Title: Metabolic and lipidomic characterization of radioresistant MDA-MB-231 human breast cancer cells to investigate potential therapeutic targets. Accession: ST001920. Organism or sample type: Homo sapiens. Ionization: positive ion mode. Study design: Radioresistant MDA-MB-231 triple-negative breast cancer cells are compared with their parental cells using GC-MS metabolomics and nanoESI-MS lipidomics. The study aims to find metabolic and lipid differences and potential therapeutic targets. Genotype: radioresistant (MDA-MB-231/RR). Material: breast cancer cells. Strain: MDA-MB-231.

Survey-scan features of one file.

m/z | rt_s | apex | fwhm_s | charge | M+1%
685.2 | 90 | 2.6e4 | 13 | - | -
593.7 | 90 | 2.0e4 | 2 | - | -
607.7 | 90 | 2.0e4 | 3 | - | -
592.3 | 90 | 2.7e4 | 3 | - | -
1038.9 | 90 | 2.4e4 | 6 | - | -
823.7 | 90 | 2.1e4 | 2 | - | -
575.5 | 90 | 2.1e4 | 2 | - | -
639.4 | 90 | 2.0e4 | 5 | - | -
610.2 | 90 | 3.9e4 | 14 | - | -
594.3 | 90 | 3.2e4 | 3 | - | -
607.1 | 90 | 2.2e4 | 6 | - | -
1008.6 | 90 | 2.1e4 | 6 | - | -
522.4 | 90 | 2.1e4 | 10 | - | -
920.5 | 90 | 2.0e4 | 2 | - | -
624.3 | 90 | 2.0e4 | 3 | - | -
818.0 | 90 | 3.6e4 | 2 | - | -
685.0 | 90 | 3.0e4 | 11 | - | -
808.4 | 90 | 2.8e4 | 3 | 1 | 78
834.8 | 90 | 2.6e4 | 7 | - | -
825.0 | 90 | 2.2e4 | 3 | - | -
612.4 | 90 | 2.2e4 | 2 | - | -
820.6 | 90 | 3.3e4 | 2 | 1 | 76
747.9 | 90 | 2.3e4 | 2 | - | -
1028.0 | 90 | 2.0e4 | 2 | - | -
774.5 | 90 | 3.1e4 | 8 | - | -
1037.4 | 90 | 3.0e4 | 9 | - | -
608.0 | 90 | 2.4e4 | 6 | - | -
720.9 | 90 | 2.2e4 | 2 | - | -
703.5 | 90 | 3.1e4 | 6 | - | -
1168.2 | 90 | 2.6e4 | 3 | - | -
806.4 | 90 | 2.3e4 | 2 | 1 | 75
687.0 | 90 | 2.2e4 | 3 | - | -
769.4 | 90 | 2.1e4 | 6 | - | -
1009.8 | 91 | 3.7e4 | 7 | - | -
686.2 | 91 | 2.2e4 | 2 | - | -
770.6 | 91 | 2.1e4 | 1 | - | -
985.5 | 91 | 3.5e4 | 2 | - | -
595.1 | 91 | 3.3e4 | 1 | - | -
625.0 | 91 | 2.8e4 | 4 | - | -
702.8 | 91 | 2.4e4 | 1 | - | -
703.8 | 91 | 2.3e4 | 1 | - | -
795.8 | 91 | 2.2e4 | 7 | - | -
580.2 | 91 | 2.1e4 | 4 | - | -
810.8 | 91 | 2.1e4 | 2 | - | -
799.0 | 91 | 3.2e4 | 4 | - | -
812.9 | 91 | 2.5e4 | 15 | - | -
596.1 | 91 | 2.4e4 | 5 | - | -
828.2 | 91 | 2.2e4 | 6 | - | -
1169.6 | 91 | 2.1e4 | 2 | - | -
532.1 | 91 | 3.3e4 | 6 | - | -
895.0 | 91 | 3.2e4 | 2 | - | -
1037.2 | 91 | 2.7e4 | 12 | - | -
799.8 | 91 | 2.6e4 | 0 | - | -
627.2 | 91 | 2.6e4 | 3 | - | -
734.9 | 91 | 2.3e4 | 2 | - | -
616.0 | 91 | 2.1e4 | 4 | - | -
1038.8 | 91 | 1.9e4 | 6 | - | -
624.2 | 91 | 1.9e4 | 8 | - | -
774.8 | 91 | 3.0e4 | 10 | - | -
750.3 | 91 | 1.9e4 | 15 | - | -
579.6 | 91 | 2.8e4 | 10 | - | -
835.1 | 91 | 2.3e4 | 7 | - | -
624.9 | 91 | 2.9e4 | 4 | 1 | 64
805.7 | 91 | 2.7e4 | 1 | - | -
808.6 | 91 | 2.6e4 | 8 | 1 | 76
703.6 | 91 | 2.4e4 | 3 | - | -
610.7 | 92 | 3.5e4 | 2 | - | -
815.0 | 92 | 3.5e4 | 7 | - | -
562.9 | 92 | 3.3e4 | 3 | - | -
685.9 | 92 | 2.7e4 | 5 | - | -
733.8 | 92 | 2.6e4 | 2 | - | -
766.3 | 92 | 2.4e4 | 5 | - | -
1040.3 | 92 | 2.1e4 | 4 | 1 | 83
596.8 | 92 | 2.0e4 | 3 | - | -
790.2 | 92 | 3.6e4 | 6 | - | -
762.4 | 92 | 3.5e4 | 16 | - | -
595.2 | 92 | 3.1e4 | 1 | - | -
1034.2 | 92 | 2.6e4 | 3 | - | -
615.1 | 92 | 2.5e4 | 5 | - | -
1033.7 | 92 | 2.4e4 | 5 | - | -
1069.2 | 92 | 2.2e4 | 2 | - | -
792.9 | 92 | 2.2e4 | 10 | - | -
672.2 | 92 | 2.1e4 | 1 | - | -
747.0 | 92 | 2.0e4 | 2 | - | -
720.7 | 92 | 3.3e4 | 2 | - | -
896.7 | 92 | 3.1e4 | 6 | - | -
824.2 | 92 | 2.1e4 | 3 | - | -
584.5 | 92 | 2.1e4 | 3 | - | -
612.1 | 92 | 2.0e4 | 1 | - | -
580.0 | 92 | 2.6e4 | 2 | - | -
835.4 | 92 | 2.4e4 | 2 | - | -
1169.4 | 92 | 2.4e4 | 6 | - | -
795.7 | 92 | 2.3e4 | 5 | - | -
687.9 | 92 | 2.0e4 | 9 | - | -
631.1 | 92 | 2.0e4 | 3 | - | -
586.1 | 92 | 3.5e4 | 6 | 1 | 41
790.9 | 92 | 2.8e4 | 7 | - | -
784.9 | 92 | 4.0e4 | 11 | - | -
832.3 | 92 | 3.0e4 | 9 | - | -
586.1 | 92 | 2.9e4 | 12 | 1 | 49
